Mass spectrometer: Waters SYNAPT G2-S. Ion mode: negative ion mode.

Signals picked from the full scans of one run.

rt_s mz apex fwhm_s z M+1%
508 222.091 2.0e2 38 - -
508 162.992 1.7e2 116 - -
508 357.153 1.7e2 18 - -
508 485.326 1.6e2 119 - -
508 181.002 1.6e2 26 - -
508 612.354 1.3e2 29 - -
508 212.917 1.3e2 20 - -
511 461.140 2.6e2 350 - -
511 115.000 2.1e2 76 - -
511 350.119 1.9e2 49 - -
511 269.140 1.8e2 119 - -
511 599.342 1.7e2 113 - -
511 337.234 1.7e2 38 - -
511 474.264 1.4e2 32 - -
511 485.201 1.4e2 15 - -
514 337.231 2.5e2 148 - -
514 600.346 1.9e2 38 - -
514 144.991 1.9e2 67 - -
514 485.258 1.9e2 40 - -
514 222.045 1.8e2 81 - -
514 225.118 1.8e2 107 - -
514 223.033 1.7e2 58 - -
514 331.117 1.7e2 35 - -
514 223.104 1.7e2 41 - -
514 341.265 1.7e2 26 - -
518 313.171 2.6e2 26 - -
518 839.428 2.3e2 40 - -
518 639.443 2.2e2 95 - -
518 223.139 2.2e2 215 - -
518 256.239 1.9e2 131 - -
518 443.284 1.8e2 102 - -
518 196.991 1.8e2 177 - -
518 244.987 1.7e2 32 - -
518 499.340 1.5e2 111 - -
518 294.134 1.5e2 38 - -
518 263.080 1.4e2 38 - -
518 1032.498 1.4e2 35 - -
518 314.164 1.4e2 34 - -
518 292.984 1.3e2 32 - -
521 313.099 2.1e2 26 - -
